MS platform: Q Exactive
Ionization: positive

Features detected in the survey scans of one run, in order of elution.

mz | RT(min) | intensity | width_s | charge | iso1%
237.911 | 5.15 | 5.4e4 | 37 | - | -
752.557 | 5.15 | 4.5e4 | 12 | - | -
367.093 | 5.15 | 4.0e4 | 16 | - | -
159.077 | 5.17 | 7.7e4 | 37 | - | -
431.039 | 5.17 | 5.7e4 | 10 | - | -
386.128 | 5.17 | 5.3e4 | 33 | - | -
263.084 | 5.17 | 4.8e4 | 16 | - | -
638.207 | 5.20 | 1.2e5 | 37 | - | -
139.113 | 5.20 | 1.1e5 | 16 | - | -
454.061 | 5.20 | 7.4e4 | 39 | - | -
75.055 | 5.20 | 6.5e4 | 76 | - | -
168.123 | 5.20 | 5.0e4 | 22 | - | -
218.066 | 5.22 | 4.1e4 | 19 | - | -
415.211 | 5.25 | 6.7e4 | 28 | - | -
176.092 | 5.25 | 4.9e4 | 24 | - | -
227.102 | 5.25 | 4.4e4 | 12 | - | -
497.187 | 5.25 | 4.3e4 | 13 | - | -
121.084 | 5.27 | 4.6e4 | 6 | - | -
132.143 | 5.30 | 8.7e4 | 13 | - | -
169.061 | 5.30 | 6.4e4 | 48 | - | -
645.224 | 5.30 | 6.1e4 | 18 | - | -
277.199 | 5.30 | 5.2e4 | 21 | - | -
809.586 | 5.30 | 5.2e4 | 10 | - | -
128.046 | 5.32 | 2.3e5 | 24 | - | -
207.124 | 5.32 | 1.1e5 | 98 | - | -
471.032 | 5.32 | 8.1e4 | 45 | - | -
147.088 | 5.35 | 8.4e4 | 65 | - | -
139.124 | 5.35 | 7.8e4 | 12 | - | -
383.217 | 5.35 | 5.4e4 | 7 | - | -
486.126 | 5.35 | 5.1e4 | 6 | - | -
88.050 | 5.37 | 3.5e5 | 18 | - | -
144.066 | 5.37 | 1.8e5 | 100 | - | -
587.222 | 5.37 | 7.4e4 | 51 | - | -
600.158 | 5.37 | 4.2e4 | 13 | - | -
624.191 | 5.40 | 9.4e4 | 54 | - | -
127.066 | 5.40 | 7.2e4 | 19 | - | -
162.998 | 5.40 | 6.1e4 | 57 | - | -
207.018 | 5.40 | 5.1e4 | 15 | - | -
213.113 | 5.40 | 4.2e4 | 13 | - | -
214.099 | 5.40 | 3.9e4 | 16 | - | -
